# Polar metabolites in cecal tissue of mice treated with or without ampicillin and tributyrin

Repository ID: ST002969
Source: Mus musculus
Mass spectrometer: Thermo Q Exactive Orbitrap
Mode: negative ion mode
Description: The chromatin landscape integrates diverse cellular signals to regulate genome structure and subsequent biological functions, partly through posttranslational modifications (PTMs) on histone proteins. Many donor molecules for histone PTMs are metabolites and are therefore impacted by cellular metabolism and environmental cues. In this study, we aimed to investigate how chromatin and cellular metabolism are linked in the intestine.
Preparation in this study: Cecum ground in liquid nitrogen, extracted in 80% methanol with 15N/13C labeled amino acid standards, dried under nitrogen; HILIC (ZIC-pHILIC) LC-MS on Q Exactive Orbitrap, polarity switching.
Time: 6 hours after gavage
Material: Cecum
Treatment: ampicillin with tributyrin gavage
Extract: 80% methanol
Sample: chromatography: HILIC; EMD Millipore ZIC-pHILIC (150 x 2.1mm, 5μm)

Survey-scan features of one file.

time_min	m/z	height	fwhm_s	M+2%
5.98	171.067	1.8e5	11	-
5.98	150.067	1.5e5	35	-
5.98	134.072	1.3e5	9	-
5.98	135.971	1.2e5	73	-
5.98	114.020	1.2e5	118	-
5.98	119.025	5.7e4	5	-
5.98	158.047	5.5e4	5	-
5.98	152.047	5.0e4	42	-
5.98	631.385	3.8e5	31	10
6.01	204.981	7.5e4	18	-
6.01	151.013	5.9e4	16	-
6.01	315.189	5.6e4	17	-
6.01	553.307	1.8e5	28	-
6.01	793.439	1.6e5	24	-
6.01	625.360	5.5e4	22	-
6.01	600.049	4.9e4	7	-
6.01	615.316	4.3e4	22	-
6.01	602.046	3.7e4	11	-
6.04	269.045	1.3e5	15	-
6.04	208.986	6.5e4	30	-
6.04	338.197	4.2e4	20	-
6.04	127.015	4.1e4	9	-
6.04	179.002	3.9e4	13	-
6.04	500.268	5.9e4	15	-
6.04	445.114	4.6e4	13	-
6.04	752.559	4.0e4	53	-
6.04	540.295	3.7e4	22	-
6.07	116.929	2.9e5	49	-
6.07	128.018	9.5e4	20	-
6.07	117.929	3.6e4	26	-
6.07	581.335	1.7e5	31	-
6.10	142.026	2.1e5	11	-
6.10	364.997	1.8e5	11	-
6.10	114.936	1.3e5	7	-
6.10	126.002	9.6e4	17	-
6.10	87.019	6.9e4	7	-
6.10	168.999	6.8e4	15	-
6.10	110.982	5.0e4	9	-
6.13	158.082	1.5e5	33	-
6.13	239.140	1.2e5	367	-
6.13	192.067	7.7e4	19	-
6.13	229.039	7.0e4	15	-
6.13	84.991	5.2e4	64	-
6.13	220.077	4.9e4	35	-
6.13	83.991	4.7e4	15	-
6.13	137.083	3.8e4	7	-
6.13	236.005	3.8e4	55	-
6.14	701.173	6.7e4	26	-
6.14	582.339	5.4e4	39	-
6.16	131.036	9.1e4	7	-
6.16	263.044	8.2e4	13	-
6.16	215.050	7.0e4	43	-
6.16	107.038	5.1e4	19	-
6.16	334.011	4.2e4	28	-
6.19	273.073	2.6e5	23	-
6.19	128.010	2.4e5	86	-
6.19	61.008	1.1e5	11	-
6.22	297.127	1.9e5	19	-
6.22	220.065	1.5e5	19	-
6.22	114.936	1.2e5	13	-
6.22	157.123	6.5e4	106	-
6.22	187.062	4.7e4	26	-
6.23	595.262	1.1e5	17	8
6.25	85.066	7.5e4	21	-
6.25	95.986	5.1e4	68	-
6.25	339.078	4.0e4	30	-
6.29	194.013	2.1e5	32	-
6.29	333.029	1.8e5	21	-
6.29	61.008	1.2e5	8	-
6.29	274.076	3.9e4	13	-
6.32	60.977	1.3e5	17	-
6.32	130.087	6.3e4	186	-
6.32	97.030	4.2e4	17	-
6.32	142.051	3.7e4	32	-
6.32	137.941	3.6e4	26	-
6.35	57.975	3.6e5	25	-
6.35	111.009	2.7e5	72	-
6.35	131.036	1.1e5	6	-
6.35	119.976	4.3e4	23	-
6.35	140.047	3.8e4	8	-
6.36	572.338	1.5e5	30	-
6.36	567.318	5.1e4	19	-
6.38	241.119	1.9e5	17	-
6.38	348.102	9.6e4	23	-
6.39	481.317	5.1e4	34	-
6.41	287.612	1.4e5	17	-
6.41	61.008	1.3e5	10	-
6.42	554.327	2.1e5	29	-
6.44	186.078	8.9e4	17	-
6.44	84.029	6.3e4	13	-
6.44	367.103	4.2e4	25	-
6.44	97.004	4.2e4	21	-
6.45	570.323	1.5e5	34	-
6.45	532.276	5.7e4	32	-
6.48	288.619	3.4e5	17	-
6.48	68.014	3.4e5	19	-
6.48	131.036	2.0e5	6	-
6.48	66.010	2.0e5	15	-
6.48	188.093	1.9e5	23	-
6.48	122.036	1.7e5	17	-
6.48	159.068	1.5e5	8	-
6.48	105.046	1.4e5	19	-
6.48	69.009	1.4e5	13	-
6.48	163.063	1.3e5	8	-
6.48	108.057	1.2e5	17	-
6.48	94.005	1.0e5	8	-
6.48	173.083	1.0e5	15	-
6.48	172.063	8.8e4	8	-
6.48	67.030	8.1e4	8	-
6.48	156.067	7.1e4	61	-
6.48	97.041	6.9e4	13	-
6.48	213.089	6.3e4	8	-
6.48	84.020	6.2e4	8	-
6.48	104.026	6.2e4	17	-
6.48	189.078	5.9e4	17	-
6.48	135.031	5.5e4	10	-
6.48	198.078	5.4e4	29	-
6.48	162.078	5.4e4	8	-
6.48	164.047	5.3e4	17	-
6.48	94.030	5.2e4	28	-
6.48	119.025	5.1e4	8	-
6.48	190.073	4.8e4	8	-
6.48	117.020	4.7e4	10	-
6.48	115.015	4.6e4	8	-
6.48	150.031	4.6e4	25	-
6.48	166.062	4.3e4	17	-
6.48	133.060	4.0e4	8	-
6.48	185.083	3.7e4	17	-
6.48	146.055	3.7e4	6	-
6.48	552.312	2.3e5	27	-
6.48	544.294	1.0e5	13	-
6.48	443.099	7.6e4	17	-
6.48	578.247	6.4e4	19	-
6.51	72.993	2.3e5	17	-
6.51	61.008	1.2e5	8	-
6.51	511.328	8.6e4	25	7
6.54	93.009	5.2e4	6	-
6.57	210.008	3.8e5	21	4
6.57	269.046	1.1e5	19	-
6.57	247.119	4.0e4	30	-
6.57	234.080	3.7e4	15	-
6.58	546.286	5.8e4	17	-
6.60	60.978	1.4e5	11	-
6.60	175.062	6.7e4	29	-
6.64	91.030	1.9e5	8	-
6.64	131.036	1.1e5	6	-
6.64	126.031	8.1e4	83	-
6.64	217.033	7.9e4	11	-
6.64	93.010	6.3e4	8	-
6.64	144.057	4.9e4	15	-
6.64	257.078	4.1e4	13	-
6.67	72.994	1.5e5	8	-
6.67	544.307	2.6e5	29	-
6.70	61.009	1.3e5	13	-
6.70	295.609	5.4e4	11	-
6.70	227.140	3.7e4	46	-
6.73	111.009	2.0e5	8	-
6.74	533.167	3.9e4	17	-
6.76	128.010	3.6e5	104	-
6.76	149.047	9.6e4	25	-
6.76	131.036	7.7e4	8	-
6.76	152.046	4.5e4	13	-
6.79	60.977	1.4e5	25	-
6.79	127.040	4.2e4	48	-
6.79	202.109	4.1e4	19	-
6.80	759.289	1.3e5	21	12
6.83	114.936	1.2e5	10	-
6.83	554.284	1.7e5	63	-
6.86	253.051	5.4e4	17	-
6.86	689.283	3.8e4	21	-
6.89	111.009	2.2e5	10	-
6.89	80.965	1.9e5	25	-
6.89	186.113	1.6e5	53	-
6.90	555.287	5.1e4	59	-
6.92	92.026	3.4e5	23	-
6.92	91.030	2.9e5	13	-
6.92	133.052	1.6e5	17	-
6.92	131.037	1.4e5	21	-
6.92	159.068	1.3e5	11	-
6.92	122.036	1.3e5	23	-
6.92	96.057	1.0e5	23	-
6.92	186.078	9.8e4	21	-
6.92	134.072	9.1e4	15	-
6.92	146.072	8.1e4	19	-
6.92	83.014	8.0e4	176	-
6.92	173.083	8.0e4	15	-
6.92	93.009	7.9e4	8	-
6.92	198.078	7.9e4	10	-
6.92	279.127	6.8e4	13	-
6.92	144.057	6.7e4	40	-
6.92	162.067	5.8e4	23	-
6.92	116.025	5.3e4	11	-
6.92	104.026	5.0e4	19	-
6.92	172.063	4.8e4	19	-
6.92	161.083	4.7e4	10	-
6.92	189.078	4.7e4	15	-
6.92	84.020	4.6e4	21	-
6.92	162.078	4.3e4	8	-
6.92	135.068	4.3e4	11	-
6.92	120.020	4.0e4	15	-
